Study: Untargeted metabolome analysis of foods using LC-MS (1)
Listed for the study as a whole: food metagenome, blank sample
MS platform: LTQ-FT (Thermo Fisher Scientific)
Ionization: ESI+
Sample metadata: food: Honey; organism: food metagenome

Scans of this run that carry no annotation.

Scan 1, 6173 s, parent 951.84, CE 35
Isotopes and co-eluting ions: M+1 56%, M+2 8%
289.1574 [47]
491.4081 [40]
807.5801 [86]
876.4714 [56]
907.7363 [40]
935.8406 [999]

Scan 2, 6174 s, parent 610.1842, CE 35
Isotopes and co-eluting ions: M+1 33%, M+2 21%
267.0623 [310]
268.0711 [229]
269.1467 [150]
282.1599 [65]
355.0863 [881]
356.0837 [938]
357.0934 [999]
372.0162 [63]
578.7560 [128]
595.0911 [192]

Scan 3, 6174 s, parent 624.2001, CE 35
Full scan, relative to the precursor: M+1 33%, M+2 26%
267.0141 [54]
281.2393 [75]
355.2419 [154]
356.0704 [176]
373.2333 [999]
390.9828 [261]
396.3861 [56]
477.6741 [67]
504.2197 [81]
550.6082 [55]
557.3737 [89]
559.5930 [51]
565.6580 [100]
575.3983 [170]
588.3348 [48]
589.5748 [107]
593.4304 [116]
606.3006 [181]
607.3730 [319]

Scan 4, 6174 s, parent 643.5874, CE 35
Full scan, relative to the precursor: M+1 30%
198.0553 [58]
220.9594 [110]
224.1236 [123]
251.7878 [177]
277.0185 [72]
372.1472 [73]
389.2327 [96]
401.2502 [56]
433.1221 [80]
441.0339 [62]
489.4938 [156]
495.2964 [66]
508.2975 [251]
539.1731 [73]
558.3543 [144]
565.5349 [66]
594.7987 [108]
608.1245 [101]
611.7441 [390]
612.4549 [256]
624.8600 [96]
626.2020 [999]

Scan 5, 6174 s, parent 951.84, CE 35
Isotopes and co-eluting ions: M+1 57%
431.2011 [260]
655.4763 [92]
701.4537 [83]
741.6109 [63]
749.6155 [42]
933.7117 [68]
935.8953 [999]

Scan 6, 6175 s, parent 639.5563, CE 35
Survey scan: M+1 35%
249.0828 [113]
283.1043 [113]
359.0631 [130]
369.2492 [319]
370.4127 [366]
371.3412 [275]
387.2083 [230]
389.3009 [999]
390.2272 [617]
408.2592 [155]
430.2443 [109]
533.4875 [235]
555.6207 [156]
573.3923 [222]
576.8486 [252]
591.1577 [236]
595.3293 [124]
609.4223 [214]
613.1161 [139]
621.8149 [708]
622.5249 [703]
623.3907 [410]

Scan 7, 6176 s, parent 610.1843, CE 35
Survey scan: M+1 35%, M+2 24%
267.0472 [145]
281.0850 [91]
355.0787 [999]
370.9949 [42]

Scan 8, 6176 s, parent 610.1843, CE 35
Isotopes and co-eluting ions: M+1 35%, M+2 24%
220.9798 [68]
267.0504 [161]
268.0089 [97]
269.1658 [93]
281.1609 [156]
282.1610 [102]
355.0701 [964]
356.0898 [999]
357.1710 [926]
371.0543 [50]
416.0925 [55]
578.0755 [42]
581.4467 [55]
593.6027 [48]
595.2103 [80]

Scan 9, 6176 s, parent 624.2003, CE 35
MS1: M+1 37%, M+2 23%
204.9161 [125]
297.1885 [122]
325.3052 [86]
338.7998 [79]
355.2123 [185]
371.2587 [154]
373.0992 [999]
391.2667 [92]
399.4073 [87]
414.0928 [142]
468.5477 [100]
473.5394 [79]
525.2585 [122]
534.4286 [180]
546.5226 [93]
559.6641 [82]
565.4669 [135]
575.4217 [206]
583.0498 [129]
590.4883 [107]
606.5139 [383]
607.4142 [269]

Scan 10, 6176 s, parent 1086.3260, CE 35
327.0037 [521]
355.0665 [330]
355.9268 [105]
370.1931 [218]
429.2140 [192]
430.2230 [462]
519.8170 [80]
611.2222 [293]
660.0321 [155]
728.9947 [214]
752.7056 [176]
753.5297 [193]
815.5162 [911]
838.7328 [625]
965.2256 [234]
983.1425 [392]
984.6365 [209]
1001.5574 [519]
1037.3574 [302]
1038.3579 [113]
1051.9164 [401]
1069.8726 [999]

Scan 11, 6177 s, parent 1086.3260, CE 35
342.3837 [192]
355.1306 [560]
356.3050 [130]
359.2106 [177]
372.3025 [244]
429.0915 [151]
445.1262 [197]
446.2418 [340]
594.2940 [244]
797.5068 [307]
831.5458 [322]
893.6232 [166]
904.3568 [234]
917.8397 [180]
955.6250 [290]
990.6500 [263]
1003.0471 [135]
1017.1781 [999]
1020.7709 [356]
1039.0725 [255]
1069.8451 [147]
1070.9683 [301]

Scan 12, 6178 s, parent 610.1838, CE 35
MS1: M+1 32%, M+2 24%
221.1040 [53]
267.0898 [153]
281.1464 [97]
355.1282 [999]
371.1127 [65]

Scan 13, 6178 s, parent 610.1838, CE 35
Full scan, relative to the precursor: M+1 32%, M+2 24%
267.1122 [166]
268.0961 [117]
269.0880 [88]
281.0711 [88]
282.1382 [74]
283.0499 [51]
355.0695 [854]
356.0897 [999]
357.0692 [666]
372.0040 [83]
373.0994 [82]
578.9099 [51]
595.2060 [126]

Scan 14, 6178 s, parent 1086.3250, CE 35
324.7515 [440]
341.1660 [638]
366.9252 [663]
444.8709 [442]
861.2941 [391]
882.8035 [341]
985.2678 [595]
996.6077 [999]
1001.9977 [267]

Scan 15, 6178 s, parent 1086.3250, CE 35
415.3975 [369]
447.2371 [999]
705.7363 [236]
759.4974 [451]
1068.7509 [213]

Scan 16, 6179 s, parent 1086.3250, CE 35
312.3625 [674]
325.1180 [638]
480.3662 [999]
576.6060 [823]
577.9059 [646]
855.6726 [789]
1069.7842 [921]

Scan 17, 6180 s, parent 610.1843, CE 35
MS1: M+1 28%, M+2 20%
221.1259 [47]
267.0916 [153]
281.1834 [87]
355.1312 [999]
370.8735 [57]

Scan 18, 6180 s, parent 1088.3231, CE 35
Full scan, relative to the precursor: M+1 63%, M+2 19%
325.3327 [762]
327.0917 [339]
355.3053 [610]
370.7042 [337]
399.1265 [69]
429.0332 [242]
430.4118 [646]
446.0784 [201]
513.4617 [189]
700.4720 [999]
730.5960 [121]
764.6655 [385]
885.7150 [273]
901.3640 [79]
1038.8783 [273]
1069.9429 [401]
1071.9377 [647]

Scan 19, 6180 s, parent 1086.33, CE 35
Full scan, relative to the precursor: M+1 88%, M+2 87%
428.2656 [189]
464.0396 [875]
601.8912 [555]
689.7815 [386]
937.7285 [284]
949.4103 [999]
1054.9138 [586]

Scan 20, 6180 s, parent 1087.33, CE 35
342.1462 [490]
429.1390 [999]
445.1487 [336]
459.1880 [367]
477.8410 [234]
482.0142 [757]
518.8757 [645]
646.5422 [267]
872.9529 [256]
905.5771 [478]
1059.2635 [657]

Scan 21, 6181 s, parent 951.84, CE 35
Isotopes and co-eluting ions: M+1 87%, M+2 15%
701.5480 [66]
933.8714 [114]
935.3745 [172]
935.9800 [999]

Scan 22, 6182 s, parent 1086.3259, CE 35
345.1129 [334]
353.2577 [223]
420.4940 [386]
491.3109 [390]
571.5154 [231]
656.9017 [484]
858.7698 [214]
879.6553 [848]
926.7417 [659]
964.2802 [344]
965.4413 [413]
970.7229 [276]
1011.7061 [265]
1022.4843 [162]
1024.6130 [693]
1036.1104 [240]
1036.9015 [999]

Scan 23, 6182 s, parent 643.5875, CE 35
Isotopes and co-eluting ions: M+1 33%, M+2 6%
209.9218 [62]
268.9562 [115]
284.7933 [45]
351.2205 [57]
372.9150 [64]
375.4068 [49]
507.5432 [64]
523.2249 [583]
528.4619 [92]
533.3359 [92]
556.0487 [68]
575.3349 [63]
577.5621 [193]
595.3291 [171]
609.1251 [123]
610.9966 [63]
613.1365 [219]
616.3621 [54]
622.3953 [104]
626.0123 [155]
626.6489 [76]
627.3012 [999]

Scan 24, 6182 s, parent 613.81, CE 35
221.1301 [57]
267.1335 [150]
268.1373 [49]
269.1014 [116]
270.2041 [71]
271.1283 [54]
282.2276 [58]
283.2641 [74]
341.3156 [58]
355.1042 [393]
356.1575 [758]
357.0837 [862]
358.1078 [999]
359.2868 [68]
372.1667 [48]
374.0469 [44]
375.2045 [70]
567.4201 [57]
580.0324 [110]
582.9609 [67]
595.2942 [230]
596.3383 [251]

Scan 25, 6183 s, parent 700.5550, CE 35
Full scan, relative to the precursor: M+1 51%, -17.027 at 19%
269.2511 [87]
287.0681 [303]
301.1255 [46]
374.7521 [67]
391.3617 [47]
433.1453 [197]
482.9556 [103]
491.4567 [218]
496.4575 [49]
537.0418 [65]
539.3873 [79]
553.4961 [55]
579.1058 [50]
591.1516 [62]
591.9748 [58]
619.8472 [67]
633.3201 [82]
637.6481 [136]
654.6572 [77]
655.2692 [73]
682.4700 [416]
683.3727 [999]

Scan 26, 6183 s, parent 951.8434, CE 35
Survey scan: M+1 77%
329.2727 [108]
371.2459 [49]
637.2800 [69]
698.6267 [83]
831.3293 [231]
891.5297 [65]
893.5200 [51]
935.2203 [766]
936.3298 [134]
936.9916 [999]

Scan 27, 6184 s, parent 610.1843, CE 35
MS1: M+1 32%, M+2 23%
221.0815 [47]
267.1053 [145]
268.0101 [45]
281.0440 [70]
355.0746 [999]
356.0559 [341]
370.9861 [56]

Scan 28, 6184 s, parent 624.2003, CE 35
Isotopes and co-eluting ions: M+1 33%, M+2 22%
234.1309 [85]
287.0641 [219]
327.3823 [88]
355.2142 [180]
357.2067 [233]
371.1627 [245]
373.2885 [999]
391.0477 [97]
414.2195 [109]
471.0543 [128]
472.4178 [114]
512.9153 [87]
533.8214 [142]
538.2015 [181]
576.5964 [142]
577.4993 [101]
583.4863 [86]
595.0031 [268]
597.5835 [97]
598.5761 [143]
608.7169 [198]
609.5457 [119]

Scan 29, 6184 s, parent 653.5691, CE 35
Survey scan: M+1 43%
210.9011 [181]
219.2319 [131]
229.2367 [389]
273.0260 [121]
284.2532 [299]
298.8582 [250]
323.3010 [78]
327.3184 [147]
354.8900 [188]
370.4363 [275]
383.0305 [362]
383.6517 [71]
425.0720 [89]
469.6849 [286]
474.7863 [102]
520.4367 [105]
538.5086 [148]
581.7523 [278]
604.5081 [330]
608.3918 [168]
635.6205 [999]
636.9702 [324]

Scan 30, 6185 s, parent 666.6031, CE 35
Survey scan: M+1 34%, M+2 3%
243.2575 [981]
276.8838 [725]
279.8406 [375]
373.4257 [301]
413.1870 [522]
462.2268 [156]
481.5529 [183]
572.7050 [156]
632.0627 [519]
636.8659 [286]
649.4333 [999]
651.0944 [286]

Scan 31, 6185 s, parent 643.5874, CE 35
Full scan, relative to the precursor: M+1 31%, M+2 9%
224.9685 [107]
277.2517 [157]
299.9862 [73]
335.3577 [70]
351.4340 [70]
363.3657 [150]
438.4942 [104]
446.0287 [66]
459.2749 [63]
490.7787 [175]
503.1630 [211]
505.5640 [150]
508.0972 [61]
510.9665 [68]
523.3885 [450]
529.0231 [230]
568.3322 [360]
586.1307 [159]
588.7278 [145]
595.4935 [70]
626.1971 [82]
627.3467 [999]

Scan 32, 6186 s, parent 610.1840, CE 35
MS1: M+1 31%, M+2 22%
221.1914 [45]
267.0670 [178]
268.0482 [77]
281.0980 [90]
282.1645 [46]
355.0513 [999]
356.0797 [876]
372.0696 [52]
577.9700 [76]
592.7967 [64]

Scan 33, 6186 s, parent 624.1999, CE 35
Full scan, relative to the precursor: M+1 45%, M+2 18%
267.1760 [368]
267.9988 [171]
288.0815 [102]
340.1112 [83]
373.1446 [999]
374.2631 [731]
401.3958 [217]
403.1412 [138]
407.0784 [126]
414.4096 [102]
415.8642 [98]
451.1357 [109]
527.5229 [82]
531.4449 [132]
532.6621 [82]
540.3528 [85]
558.3854 [198]
576.4233 [165]
583.1876 [90]
595.3163 [97]
607.4367 [566]
608.3137 [206]

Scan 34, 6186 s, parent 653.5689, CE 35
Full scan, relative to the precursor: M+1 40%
200.8409 [367]
203.1261 [166]
205.2102 [151]
216.0061 [176]
299.3062 [173]
325.2492 [160]
349.0429 [140]
350.9617 [309]
369.1741 [333]
383.4293 [999]
414.6992 [221]
473.3550 [271]
481.8480 [175]
501.5049 [205]
511.4051 [137]
527.5970 [111]
539.6407 [111]
543.4781 [161]
622.2219 [159]
625.4114 [156]
634.8867 [154]
635.7209 [608]

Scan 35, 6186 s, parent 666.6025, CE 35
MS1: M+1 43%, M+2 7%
269.1707 [47]
278.9399 [180]
401.0719 [82]
406.4818 [205]
410.3353 [114]
417.2867 [120]
469.3752 [138]
538.2048 [71]
632.2235 [96]
636.5881 [85]
649.7570 [999]
650.7151 [341]

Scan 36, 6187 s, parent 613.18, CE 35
221.0973 [65]
237.0300 [63]
267.0685 [93]
268.1081 [62]
269.0740 [176]
281.2538 [76]
282.1898 [59]
283.1116 [57]
287.0270 [62]
355.0148 [416]
356.0853 [568]
357.0983 [999]
358.1420 [416]
372.8948 [50]
403.0960 [58]
522.6498 [47]
563.2943 [45]
567.4106 [78]
578.8797 [77]
581.1950 [106]
594.9787 [435]
595.8943 [118]

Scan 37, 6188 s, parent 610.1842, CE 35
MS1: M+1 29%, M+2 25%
221.0943 [43]
267.0370 [203]
268.1046 [66]
281.1405 [106]
282.0490 [64]
355.0480 [999]
356.1338 [528]
370.8446 [53]
576.8034 [47]
578.1332 [65]

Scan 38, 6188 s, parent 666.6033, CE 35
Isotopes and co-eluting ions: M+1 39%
232.1490 [370]
297.3462 [558]
337.6875 [322]
352.9713 [177]
401.0408 [289]
447.2471 [999]
459.2068 [381]
495.2789 [356]
506.1423 [217]
508.5139 [158]
553.5201 [137]
558.3925 [190]
590.0718 [255]
611.0845 [282]
621.1589 [523]
623.6780 [420]
626.8011 [330]
649.5187 [457]
650.6647 [606]

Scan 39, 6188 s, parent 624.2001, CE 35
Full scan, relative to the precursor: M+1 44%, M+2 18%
274.6960 [751]
299.3602 [210]
322.3804 [263]
355.7709 [999]
357.2921 [384]
372.2806 [251]
373.2086 [611]
414.6714 [647]
418.0309 [380]
444.4796 [385]
517.5995 [356]
521.1889 [430]
548.2936 [185]
551.3475 [264]
566.4775 [178]
567.7917 [177]
571.7157 [259]
576.2857 [193]
591.4620 [300]
595.1812 [706]
607.8057 [880]
608.6095 [460]

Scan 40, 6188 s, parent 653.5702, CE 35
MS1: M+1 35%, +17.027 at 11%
187.1307 [99]
265.1689 [101]
298.9198 [169]
321.2451 [84]
323.1600 [76]
355.3383 [152]
371.3774 [89]
373.3923 [97]
383.3779 [576]
389.1931 [200]
401.4598 [90]
407.1881 [176]
413.3844 [88]
443.2201 [97]
453.1270 [78]
523.4482 [125]
604.3092 [142]
607.3982 [99]
619.3869 [109]
634.8364 [141]
635.6030 [999]
636.7087 [149]

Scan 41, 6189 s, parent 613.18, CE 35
218.9377 [47]
267.0923 [273]
268.0126 [72]
269.1125 [268]
270.2130 [49]
281.1190 [133]
282.1001 [48]
283.1367 [44]
355.0641 [480]
356.2337 [516]
357.1387 [999]
358.1483 [243]
403.2999 [96]
491.0207 [46]
563.4364 [85]
564.5263 [43]
576.6133 [52]
578.8337 [64]
594.8597 [234]
595.5859 [176]

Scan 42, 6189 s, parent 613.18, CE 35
267.9180 [156]
269.0577 [312]
270.1653 [58]
282.3207 [190]
355.1404 [385]
356.1709 [999]
357.1368 [714]
358.1204 [551]
372.3678 [91]
374.0103 [101]
399.6862 [63]
433.1525 [58]
491.3057 [90]
492.1389 [85]
511.0998 [65]
535.2410 [76]
568.0845 [58]
570.3254 [58]
580.7956 [69]
594.4172 [67]
595.3392 [492]
596.2556 [174]

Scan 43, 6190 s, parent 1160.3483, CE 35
326.0268 [106]
423.0151 [999]
568.7654 [814]
679.7064 [310]
729.3547 [253]
911.2617 [94]
941.7521 [158]
1046.5549 [305]
1110.7339 [441]

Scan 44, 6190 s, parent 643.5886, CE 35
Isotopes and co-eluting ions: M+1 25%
223.0104 [195]
341.3350 [194]
379.2233 [212]
399.2093 [307]
419.1975 [143]
495.4681 [241]
504.4755 [127]
523.0543 [778]
523.8799 [202]
526.5367 [212]
531.5647 [147]
544.4438 [163]
549.1081 [122]
560.5806 [242]
574.2878 [130]
577.0151 [389]
577.6680 [106]
598.2579 [386]
613.0549 [333]
617.4720 [187]
627.1423 [999]
627.7818 [140]

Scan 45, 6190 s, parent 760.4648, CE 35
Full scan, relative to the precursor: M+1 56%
312.8790 [52]
373.2850 [70]
393.2871 [40]
401.2677 [53]
474.4858 [42]
479.1290 [72]
507.3167 [42]
639.3909 [154]
699.3962 [49]
724.5047 [55]
742.7371 [116]
743.3475 [999]

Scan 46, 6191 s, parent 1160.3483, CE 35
444.4972 [344]
681.3094 [315]
728.4839 [774]
798.4277 [999]
828.7535 [302]
857.3087 [512]
917.4784 [471]
1057.9720 [334]
1074.9109 [683]
1089.2135 [324]
1094.6086 [571]
1105.9712 [205]
1110.4813 [319]
1142.6879 [226]

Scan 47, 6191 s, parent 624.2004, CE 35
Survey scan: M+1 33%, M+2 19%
266.9688 [550]
295.3315 [315]
309.0126 [221]
311.3326 [201]
343.3167 [265]
354.8973 [984]
371.2030 [539]
372.2186 [426]
383.2014 [250]
396.2371 [333]
488.8345 [242]
496.2217 [197]
526.5337 [190]
531.4678 [298]
546.6949 [239]
557.3906 [200]
570.3089 [182]
575.2867 [183]
593.6559 [345]
605.5762 [999]
606.3685 [369]
607.8301 [226]

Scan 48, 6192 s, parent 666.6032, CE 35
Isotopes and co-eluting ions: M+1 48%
289.2626 [247]
433.2147 [190]
435.4121 [317]
436.3723 [172]
513.2039 [450]
518.3487 [107]
521.1367 [209]
581.3719 [113]
585.9731 [141]
590.9389 [341]
594.3203 [120]
599.4479 [169]
604.5178 [480]
610.2602 [325]
617.3397 [999]
619.3550 [285]
635.3502 [123]
636.0086 [310]
642.9333 [173]
648.6153 [219]
649.4173 [662]
651.0348 [243]

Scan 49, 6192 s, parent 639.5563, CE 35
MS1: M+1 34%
274.9069 [114]
319.3878 [76]
366.9623 [209]
369.3135 [356]
371.3475 [110]
387.1304 [376]
388.4404 [78]
407.2050 [92]
552.9310 [217]
583.5001 [126]
603.3539 [162]
608.5775 [185]
611.4367 [69]
612.1956 [52]
621.3868 [999]

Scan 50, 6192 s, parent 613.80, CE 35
267.1057 [217]
267.8192 [83]
269.1199 [267]
270.0445 [67]
281.0311 [130]
287.6822 [51]
342.3333 [78]
355.1693 [228]
356.2653 [561]
357.1484 [704]
358.1014 [999]
359.2205 [123]
373.9498 [65]
375.4189 [71]
476.5179 [52]
479.1309 [156]
502.3598 [50]
567.1333 [87]
567.9780 [115]
579.9473 [113]
595.6410 [177]
596.3988 [448]

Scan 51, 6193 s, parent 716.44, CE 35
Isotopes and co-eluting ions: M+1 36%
225.0908 [56]
288.2972 [80]
413.2915 [41]
419.4152 [82]
523.5364 [41]
595.2996 [136]
685.0671 [57]
697.8419 [146]
699.1689 [999]
699.7873 [43]

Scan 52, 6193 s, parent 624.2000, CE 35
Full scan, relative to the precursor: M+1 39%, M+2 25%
219.1407 [204]
265.2216 [436]
311.2594 [187]
355.1111 [391]
370.9385 [182]
377.4294 [182]
415.7842 [311]
424.8765 [190]
461.2299 [304]
477.4797 [613]
488.2004 [196]
508.4971 [386]
525.4728 [201]
557.3891 [402]
564.4997 [178]
574.3397 [230]
575.3558 [269]
589.7089 [315]
593.6025 [419]
605.3874 [999]
606.3713 [435]
609.6115 [270]

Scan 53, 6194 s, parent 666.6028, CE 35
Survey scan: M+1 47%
311.3058 [321]
313.9790 [999]
474.0447 [359]
477.2594 [813]
547.3585 [223]
596.5490 [911]
608.1190 [723]
620.5023 [339]
621.6725 [179]
623.1298 [687]
631.5742 [189]
648.7389 [638]

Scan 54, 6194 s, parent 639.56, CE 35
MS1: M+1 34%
187.0686 [86]
254.9286 [124]
297.2203 [46]
312.9408 [97]
356.7670 [87]
360.9214 [97]
367.2345 [139]
369.3849 [219]
370.2499 [40]
388.9966 [233]
407.0330 [213]
459.2671 [62]
493.8100 [86]
497.1531 [64]
537.5208 [55]
582.5853 [73]
590.0162 [141]
598.2115 [78]
607.3677 [63]
611.6245 [43]
621.6035 [999]

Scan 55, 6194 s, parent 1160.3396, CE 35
327.1671 [380]
368.7390 [582]
697.5350 [999]
865.2245 [514]
913.6761 [533]

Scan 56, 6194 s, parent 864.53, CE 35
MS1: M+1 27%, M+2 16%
281.2354 [61]
298.9665 [58]
329.1871 [122]
355.0214 [132]
445.0933 [60]
495.1241 [62]
520.9270 [71]
561.6120 [50]
566.1505 [104]
699.4210 [57]
702.4458 [123]
726.1449 [73]
727.7066 [57]
743.2107 [854]
791.3360 [110]
796.7042 [92]
814.6556 [60]
816.4803 [99]
828.0110 [80]
837.2244 [53]
846.0031 [145]
847.3163 [999]

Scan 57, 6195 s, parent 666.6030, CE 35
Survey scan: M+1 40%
322.9395 [494]
419.3840 [267]
473.3684 [999]
477.0790 [675]
488.4058 [378]
497.1387 [208]
583.2228 [176]
606.7285 [398]
617.2955 [437]
634.6310 [152]
635.7004 [277]
647.6056 [422]
648.5653 [165]
664.2463 [509]

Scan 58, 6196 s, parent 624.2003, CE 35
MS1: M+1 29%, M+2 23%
204.1821 [238]
285.2510 [196]
354.9994 [804]
447.4785 [217]
455.2758 [245]
457.4412 [292]
477.4946 [380]
494.2960 [208]
495.5622 [179]
510.4505 [174]
519.3032 [149]
520.1069 [307]
535.5718 [142]
552.4165 [153]
556.0910 [214]
561.4094 [218]
577.2446 [269]
578.1644 [191]
597.2412 [212]
605.4485 [882]
606.3989 [999]
607.7398 [247]

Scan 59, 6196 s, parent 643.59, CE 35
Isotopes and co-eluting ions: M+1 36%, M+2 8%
249.1211 [94]
263.2320 [199]
291.0336 [127]
313.1842 [84]
327.3831 [69]
389.6813 [105]
417.8979 [99]
445.9774 [168]
472.3172 [121]
487.4877 [141]
506.1698 [74]
507.4110 [168]
508.2492 [98]
541.7266 [69]
554.0153 [111]
554.8116 [69]
573.4716 [81]
594.2506 [151]
608.9803 [78]
612.2503 [803]
625.3872 [487]
626.3773 [999]

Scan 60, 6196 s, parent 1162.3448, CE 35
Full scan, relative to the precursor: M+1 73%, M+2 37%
591.2386 [589]
665.4166 [304]
721.4144 [564]
958.0151 [259]
992.3832 [153]
1052.9279 [224]
1059.0977 [154]
1093.3098 [423]
1094.5828 [612]
1102.2867 [999]
1123.5553 [559]
